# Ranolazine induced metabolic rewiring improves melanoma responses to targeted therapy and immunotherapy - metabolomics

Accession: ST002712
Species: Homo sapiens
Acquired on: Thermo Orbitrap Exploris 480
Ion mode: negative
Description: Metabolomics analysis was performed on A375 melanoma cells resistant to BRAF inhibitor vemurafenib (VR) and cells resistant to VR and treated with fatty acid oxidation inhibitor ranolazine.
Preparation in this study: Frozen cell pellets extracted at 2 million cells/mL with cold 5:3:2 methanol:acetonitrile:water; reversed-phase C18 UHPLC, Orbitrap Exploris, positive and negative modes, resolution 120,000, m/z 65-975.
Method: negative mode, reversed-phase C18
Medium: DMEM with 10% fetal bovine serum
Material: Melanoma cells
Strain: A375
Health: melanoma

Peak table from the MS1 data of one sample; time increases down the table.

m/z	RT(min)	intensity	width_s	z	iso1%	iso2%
227.401	2.58	3.8e5	4	-	-	-
821.536	2.58	3.7e5	3	1	53	-
679.547	2.58	1.4e5	3	-	-	-
266.151	2.58	1.1e5	5	-	-	-
586.532	2.58	8.5e4	8	-	-	-
539.326	2.58	7.9e4	11	-	-	-
330.292	2.58	7.9e4	8	-	-	-
538.387	2.58	7.0e4	7	-	-	-
96.838	2.58	6.9e4	3	-	-	-
199.134	2.58	6.1e4	8	-	-	-
393.286	2.58	5.9e4	13	-	-	-
619.435	2.58	5.5e4	5	-	-	-
598.370	2.58	5.4e4	2	-	-	-
78.919	2.59	1.3e5	2	-	-	-
655.422	2.59	9.8e4	2	-	-	-
443.302	2.59	9.6e4	6	-	-	-
487.419	2.59	7.1e4	18	-	-	-
344.175	2.59	6.5e4	1	-	-	-
207.106	2.59	5.3e4	9	-	-	-
94.925	2.59	5.1e4	7	-	-	-
126.965	2.59	1.2e5	6	-	-	-
760.947	2.59	5.6e4	2	-	-	-
101.061	2.59	5.5e4	6	-	-	-
361.278	2.60	1.0e5	7	-	-	-
472.258	2.60	7.1e4	9	-	-	-
407.257	2.60	6.0e4	2	-	-	-
158.082	2.60	5.9e4	5	-	-	-
594.376	2.60	1.6e5	17	-	-	-
277.217	2.60	9.1e4	1	-	-	-
203.087	2.60	7.0e4	2	-	-	-
395.293	2.60	6.1e4	4	-	-	-
138.020	2.60	6.0e4	12	-	-	-
243.124	2.60	5.7e4	5	-	-	-
173.082	2.60	7.8e4	9	-	-	-
129.092	2.60	5.6e4	2	-	-	-
613.560	2.61	2.0e5	11	-	-	-
704.569	2.61	1.6e5	10	-	-	-
393.296	2.61	1.4e5	5	-	-	-
474.388	2.61	1.4e5	4	-	-	-
367.271	2.61	1.0e5	1	-	-	-
659.529	2.61	9.9e4	3	-	-	-
219.087	2.61	8.7e4	2	-	-	-
313.275	2.61	7.4e4	1	-	-	-
331.140	2.61	6.7e4	6	-	-	-
115.076	2.61	5.5e4	8	-	-	-
641.573	2.61	5.3e4	2	-	-	-
171.103	2.61	3.2e5	2	-	-	-
389.296	2.61	2.7e5	1	-	-	-
759.520	2.61	2.5e5	3	-	-	-
680.549	2.61	7.3e4	6	-	-	-
404.328	2.61	6.3e4	11	-	-	-
134.047	2.61	5.7e4	7	-	-	-
445.336	2.61	5.5e4	3	-	-	-
451.325	2.61	5.4e4	7	-	-	-
127.001	2.62	6.6e5	11	-	-	-
355.285	2.62	1.3e5	2	-	-	-
657.529	2.62	1.2e5	2	-	-	-
116.926	2.62	2.4e5	1	-	-	-
114.949	2.62	9.6e4	25	-	-	-
593.373	2.63	4.8e5	18	-	-	-
245.103	2.63	1.9e5	11	-	-	-
97.328	2.63	1.5e5	11	-	-	-
239.202	2.63	1.5e5	2	-	-	-
596.348	2.63	1.2e5	11	-	-	-
283.228	2.63	1.1e5	2	-	-	-
733.503	2.63	9.7e4	4	-	-	-
255.088	2.63	7.2e4	7	-	-	-
569.497	2.63	6.8e4	1	-	-	-
793.503	2.63	5.6e4	2	-	-	-
143.035	2.63	5.6e4	3	-	-	-
670.300	2.63	9.2e4	20	-	-	-
158.912	2.63	5.6e4	5	-	-	-
175.080	2.63	5.2e4	9	-	-	-
229.067	2.63	5.2e4	3	-	-	-
229.145	2.63	5.0e4	5	-	-	-
299.259	2.64	2.4e5	2	1	22	-
157.087	2.64	1.8e5	4	-	-	-
571.326	2.64	6.6e4	6	-	-	-
521.397	2.64	5.6e4	4	-	-	-
87.009	2.65	4.5e5	36	-	-	-
327.254	2.65	8.8e4	3	-	-	-
823.550	2.65	1.5e5	3	1	50	-
703.600	2.65	7.3e4	3	-	-	-
99.926	2.65	1.8e5	25	-	-	-
101.062	2.65	1.7e5	3	-	-	-
196.028	2.65	1.3e5	3	-	-	-
101.173	2.65	7.5e4	3	-	-	-
598.370	2.65	7.2e4	4	-	-	-
417.304	2.65	7.1e4	5	-	-	-
393.312	2.65	6.9e4	6	-	-	-
291.200	2.65	6.8e4	3	-	-	-
571.349	2.65	5.4e4	2	-	-	-
669.299	2.66	1.5e5	12	-	-	-
99.020	2.66	1.1e5	3	-	-	-
377.273	2.66	7.1e4	10	-	-	-
100.004	2.66	6.5e4	2	-	-	-
231.087	2.66	6.2e4	2	-	-	-
96.960	2.66	6.0e4	4	-	-	-
375.309	2.66	9.6e4	5	-	-	-
429.286	2.66	5.2e4	3	-	-	-
155.002	2.67	3.0e5	12	-	-	-
468.136	2.67	7.4e4	13	-	-	-
353.306	2.67	6.8e4	1	-	-	-
257.139	2.67	6.6e4	8	-	-	-
131.990	2.67	5.8e4	14	-	-	-
106.041	2.67	6.2e5	2	-	-	-
313.239	2.67	9.9e4	3	-	-	-
99.009	2.67	6.9e4	5	-	-	-
169.087	2.67	5.0e4	4	-	-	-
285.244	2.68	1.3e5	2	-	-	-
521.387	2.68	1.0e5	1	-	-	-
785.535	2.68	7.5e4	3	-	-	-
419.152	2.68	7.3e4	13	-	-	-
298.247	2.68	5.4e4	3	-	-	-
325.275	2.68	5.3e4	2	-	-	-
369.268	2.68	5.2e4	3	-	-	-
821.518	2.68	5.2e5	4	1	47	-
100.934	2.68	1.1e5	4	-	-	-
843.539	2.68	9.3e4	4	1	77	-
571.513	2.68	6.9e4	4	-	-	-
536.405	2.68	6.7e4	6	-	-	-
223.020	2.68	6.2e4	6	-	-	-
759.501	2.68	5.1e4	2	-	-	-
388.299	2.69	1.0e5	2	-	-	-
273.134	2.69	6.7e4	7	-	-	-
213.077	2.69	5.6e4	3	-	-	-
78.986	2.69	5.4e4	5	-	-	-
850.545	2.69	5.2e4	2	-	-	-
160.937	2.69	1.2e5	15	-	-	-
127.040	2.69	7.7e4	10	-	-	-
229.108	2.69	7.1e4	5	-	-	-
381.260	2.69	6.8e4	7	-	-	-
116.972	2.69	1.8e5	17	-	-	-
412.343	2.69	1.6e5	2	-	-	-
823.526	2.69	7.6e4	5	-	-	-
398.328	2.69	7.6e4	1	-	-	-
271.228	2.69	6.2e4	6	-	-	-
351.231	2.70	5.5e5	2	1	19	41
463.328	2.70	3.6e5	2	-	-	-
449.312	2.70	1.6e5	2	1	29	-
439.283	2.70	2.1e5	2	-	-	-
543.463	2.70	1.4e5	1	-	-	-
255.087	2.70	5.6e4	2	-	-	-
309.205	2.71	5.8e5	2	1	16	-
701.594	2.71	4.8e5	7	1	68	-
368.266	2.71	3.9e5	20	-	-	-
323.190	2.71	3.7e5	2	1	17	-
295.189	2.71	2.6e5	2	-	-	-
635.475	2.71	2.3e5	2	1	53	-
585.511	2.71	2.0e5	2	1	37	-
569.329	2.71	1.1e5	10	-	-	-
779.571	2.71	8.8e4	5	-	-	-
273.207	2.71	6.7e4	2	-	-	-
121.944	2.71	5.7e4	5	-	-	-
303.233	2.71	5.9e5	2	1	27	-
285.160	2.71	9.3e4	2	-	-	-
201.113	2.71	6.7e4	4	-	-	-
529.447	2.71	6.0e4	1	-	-	-
98.025	2.72	7.3e4	2	-	-	-
537.384	2.72	3.4e5	22	-	-	-
677.550	2.72	2.6e5	18	1	50	-
299.259	2.72	2.4e5	2	-	-	-
97.328	2.72	1.3e5	2	-	-	-
653.459	2.72	1.2e5	5	-	-	-
199.170	2.72	8.5e4	2	-	-	-
115.004	2.72	8.0e4	11	-	-	-
398.258	2.72	7.6e4	15	-	-	-
231.087	2.72	6.8e4	4	-	-	-
339.211	2.72	6.5e4	2	-	-	-
680.550	2.72	5.9e4	2	-	-	-
443.302	2.72	5.4e4	1	-	-	-
659.373	2.72	5.2e4	1	-	-	-
86.025	2.72	5.0e4	2	-	-	-
98.395	2.73	3.3e5	5	-	-	-
869.555	2.73	2.1e5	3	1	56	-
156.945	2.73	1.7e5	18	-	-	-
68.996	2.73	1.5e5	8	-	-	-
669.401	2.73	1.1e5	3	-	-	-
115.051	2.73	7.7e4	3	-	-	-
759.503	2.73	7.5e4	1	-	-	-
201.077	2.73	7.1e4	5	-	-	-
227.197	2.73	6.9e4	2	-	-	-
772.513	2.73	6.6e4	2	-	-	-
92.928	2.73	6.2e4	14	-	-	-
116.035	2.73	5.6e4	3	-	-	-
237.098	2.73	5.3e4	4	-	-	-
113.024	2.73	5.6e4	9	-	-	-
329.249	2.74	5.3e5	1	1	26	-
394.281	2.74	2.5e5	14	-	-	-
683.416	2.74	1.7e5	3	1	38	-
769.503	2.74	9.9e4	5	-	-	-
369.268	2.74	6.7e4	3	-	-	-
366.222	2.74	6.0e4	2	-	-	-
330.292	2.74	6.0e4	5	-	-	-
369.259	2.74	7.6e4	17	-	-	-
821.647	2.74	6.0e4	5	-	-	-
583.513	2.74	2.3e5	2	1	31	-
96.960	2.74	5.1e4	4	-	-	-
200.986	2.75	9.3e4	14	-	-	-
468.281	2.75	7.1e4	3	-	-	-
647.466	2.75	6.5e4	2	-	-	-
277.184	2.75	6.1e4	7	-	-	-
207.106	2.75	5.4e4	1	-	-	-
256.997	2.75	1.5e5	4	-	-	-
279.164	2.75	5.9e4	4	-	-	-
395.283	2.75	5.8e4	6	-	-	-
86.173	2.75	5.5e4	9	-	-	-
118.933	2.76	3.8e5	30	-	-	-
487.268	2.76	6.2e4	7	-	-	-
243.124	2.76	5.1e4	2	-	-	-
135.945	2.76	1.9e5	33	-	-	-
168.989	2.76	8.4e4	8	-	-	-
241.996	2.76	6.1e4	3	-	-	-
645.450	2.77	2.2e5	9	-	-	-
98.729	2.77	7.7e4	4	-	-	-
110.976	2.77	6.7e4	3	-	-	-
740.524	2.77	6.1e4	4	-	-	-
98.618	2.77	4.6e5	3	-	-	-
297.244	2.77	2.6e5	2	-	-	-
340.203	2.77	2.2e5	10	-	-	-
721.503	2.77	2.1e5	3	1	56	-
221.390	2.77	1.9e5	3	-	-	-
674.485	2.77	1.6e5	3	-	-	-
699.497	2.77	1.4e5	8	1	67	-
619.434	2.77	1.2e5	4	1	54	-
313.165	2.77	1.0e5	4	-	-	-
126.905	2.77	7.4e4	11	-	-	-
343.171	2.77	7.1e4	6	-	-	-
353.200	2.77	5.7e4	5	-	-	-
538.387	2.77	5.4e4	5	-	-	-
221.640	2.78	1.1e5	4	-	-	-
968.556	2.78	9.8e4	6	-	-	-
83.058	2.78	9.1e4	3	-	-	-
287.994	2.78	8.1e4	11	-	-	-
507.191	2.78	7.3e4	7	-	-	-
88.004	2.78	3.5e5	15	-	-	-
85.949	2.78	2.1e5	2	-	-	-
132.868	2.78	1.5e5	16	-	-	-
873.460	2.78	1.5e5	3	-	-	-
485.271	2.78	1.5e5	1	-	-	-
123.902	2.78	1.3e5	15	-	-	-
137.941	2.78	9.4e4	6	-	-	-
203.087	2.78	6.4e4	4	-	-	-
943.508	2.78	5.7e4	6	-	-	-
116.936	2.78	5.7e4	4	-	-	-
327.164	2.78	5.6e4	2	-	-	-
538.377	2.78	5.2e4	3	-	-	-
180.034	2.78	4.5e5	18	-	-	-
889.560	2.78	3.8e5	4	1	17	-
367.251	2.78	1.6e5	3	-	-	-
293.179	2.78	1.3e5	10	-	-	-
671.466	2.78	1.2e5	7	1	51	-
762.519	2.78	1.2e5	2	-	-	-
137.987	2.78	1.0e5	7	-	-	-
149.995	2.78	9.4e4	12	-	-	-
86.060	2.78	8.8e4	4	-	-	-
457.317	2.78	7.9e4	2	-	-	-
112.955	2.78	7.2e4	6	-	-	-
97.323	2.78	6.2e4	1	-	-	-
218.852	2.78	6.0e4	5	-	-	-
367.236	2.79	6.8e4	3	-	-	-
125.900	2.79	6.3e4	4	-	-	-
571.326	2.79	5.5e4	2	-	-	-
848.446	2.79	5.4e4	2	-	-	-
585.361	2.79	5.0e4	2	-	-	-
117.932	2.79	7.6e4	3	-	-	-
874.462	2.79	7.4e4	2	-	-	-
654.461	2.79	5.6e4	4	-	-	-
98.025	2.80	5.7e4	2	-	-	-
157.052	2.80	6.1e5	1	-	-	-
159.067	2.80	4.4e5	1	-	-	-
171.067	2.80	4.4e5	2	-	-	-
95.025	2.80	1.6e5	1	-	-	-
173.083	2.80	1.4e5	2	-	-	-
967.553	2.80	1.4e5	6	-	-	-
143.035	2.80	1.3e5	3	-	-	-
119.035	2.80	1.0e5	2	-	-	-
169.051	2.80	8.7e4	1	-	-	-
142.020	2.80	7.1e4	4	-	-	-
892.600	2.80	7.1e4	4	-	-	-
761.953	2.80	6.6e4	2	2	91	-
146.966	2.80	5.7e4	3	-	-	-
135.895	2.81	5.7e5	1	-	-	-
899.566	2.81	3.9e5	4	1	63	-
194.906	2.81	2.6e5	5	-	-	-
132.900	2.81	2.6e5	1	-	-	-
137.892	2.81	2.1e5	1	-	-	-
457.226	2.81	1.8e5	3	-	-	-
430.215	2.81	1.7e5	4	-	-	-
133.992	2.81	1.1e5	2	-	-	-
613.559	2.81	1.1e5	4	-	-	-
953.537	2.81	1.0e5	6	-	-	-
185.118	2.81	8.6e4	22	-	-	-
102.957	2.81	7.8e4	3	-	-	-
111.000	2.81	7.5e4	22	-	-	-
100.004	2.81	7.3e4	3	-	-	-
680.549	2.81	6.7e4	3	-	-	-
215.051	2.81	6.0e4	2	-	-	-
127.040	2.81	5.8e4	3	-	-	-
279.127	2.81	5.7e4	12	-	-	-
250.145	2.81	5.6e4	2	-	-	-
97.323	2.81	5.4e4	2	-	-	-
229.067	2.81	5.0e4	3	-	-	-
279.233	2.81	3.9e5	2	1	15	-
154.966	2.81	1.7e5	15	-	-	-
444.245	2.81	1.4e5	5	-	-	-
131.990	2.81	5.6e4	3	-	-	-
138.971	2.82	1.5e5	29	-	-	-
313.238	2.82	6.3e4	2	-	-	-
169.087	2.82	5.8e4	2	-	-	-
512.362	2.83	2.8e5	24	1	20	-
277.051	2.83	1.1e5	4	-	-	-
85.029	2.83	8.4e4	3	-	-	-
419.328	2.83	7.7e4	4	-	-	-
571.513	2.83	4.6e5	2	1	46	-
415.307	2.83	3.6e5	1	1	22	-
395.275	2.83	3.4e5	17	1	29	-
275.054	2.83	2.9e5	4	-	-	-
391.262	2.83	2.7e5	1	-	-	-
589.336	2.83	1.7e5	5	-	-	-
401.291	2.83	1.7e5	2	-	-	-
217.854	2.83	1.7e5	18	-	-	-
393.259	2.83	1.3e5	1	-	-	-
309.174	2.83	1.0e5	6	-	-	-
419.152	2.83	9.0e4	2	-	-	-
446.242	2.83	8.4e4	2	-	-	-
411.348	2.83	8.4e4	3	-	-	-
481.303	2.83	8.3e4	2	-	-	-
557.497	2.83	8.1e4	3	-	-	-
323.220	2.83	7.9e4	1	-	-	-
715.610	2.83	6.6e4	1	-	-	-
119.933	2.83	6.0e4	4	-	-	-
213.186	2.83	5.7e4	2	-	-	-
213.077	2.83	5.1e4	3	-	-	-
171.067	2.83	2.2e5	2	-	-	-
239.060	2.83	1.2e5	1	-	-	-
135.971	2.83	1.2e5	2	-	-	-
179.056	2.83	6.7e4	4	-	-	-
398.258	2.83	6.4e4	2	-	-	-
201.957	2.83	6.4e4	3	-	-	-
405.304	2.83	5.5e4	3	-	-	-
106.041	2.84	6.4e5	1	-	-	-
799.550	2.84	1.8e5	7	-	-	-
93.819	2.84	6.6e4	1	-	-	-
259.119	2.84	6.6e4	6	-	-	-
914.575	2.84	1.6e5	5	-	-	-
529.120	2.84	7.5e4	2	-	-	-
961.474	2.84	7.4e4	1	-	-	-
535.413	2.85	2.0e5	2	-	-	-
187.061	2.85	1.1e5	3	-	-	-
116.035	2.85	6.4e4	3	-	-	-
719.487	2.85	6.7e5	4	1	70	-
227.202	2.85	5.4e5	2	-	-	-
701.594	2.85	4.1e5	2	1	45	17
449.258	2.85	3.8e5	3	-	-	-
617.482	2.85	2.7e5	3	-	-	-
611.384	2.85	2.4e5	4	1	44	-
669.604	2.85	2.0e5	2	-	-	-
551.362	2.85	1.9e5	3	-	-	-
91.312	2.85	1.8e5	2	-	-	-
101.286	2.85	1.8e5	4	-	-	-
693.471	2.85	1.5e5	4	-	-	-
761.537	2.85	1.1e5	2	-	-	-
533.352	2.86	7.1e5	3	1	41	-
803.662	2.86	5.7e5	2	-	-	-
745.503	2.86	5.4e5	6	-	-	-
73.283	2.86	5.0e5	2	-	-	-
655.534	2.86	3.6e5	2	1	37	-
339.327	2.86	3.5e5	2	1	21	-
468.290	2.86	3.0e5	4	-	-	-
701.503	2.86	2.9e5	2	-	-	-
627.521	2.86	2.7e5	2	-	-	-
687.578	2.86	2.6e5	2	-	-	-
641.573	2.86	2.5e5	2	-	-	-
846.620	2.86	2.5e5	3	-	-	-
93.819	2.86	2.3e5	1	-	-	-
533.334	2.86	2.1e5	2	-	-	-
786.508	2.86	2.0e5	2	-	-	-
611.329	2.86	1.9e5	4	-	-	-
609.510	2.86	1.8e5	2	-	-	-
73.395	2.86	1.8e5	1	-	-	-
597.368	2.86	1.6e5	6	-	-	-
594.375	2.86	1.5e5	4	-	-	-
373.279	2.86	1.4e5	4	-	-	-
103.004	2.86	1.2e5	5	-	-	-
646.454	2.86	1.2e5	3	-	-	-
487.400	2.86	1.2e5	4	-	-	-
329.270	2.86	1.0e5	2	-	-	-
917.612	2.86	9.7e4	9	-	-	-
203.082	2.86	3.0e5	5	-	-	-
372.276	2.87	6.5e5	4	-	-	-
97.323	2.87	6.0e5	3	-	-	-
427.200	2.87	5.7e5	5	1	23	17
407.266	2.87	5.4e5	3	-	-	-
369.250	2.87	3.9e5	5	-	-	-
845.618	2.87	3.4e5	2	-	-	-
746.507	2.87	3.2e5	3	-	-	-
785.670	2.87	3.0e5	3	-	-	-
763.609	2.87	2.8e5	1	1	57	-
586.513	2.87	2.7e5	4	-	-	-
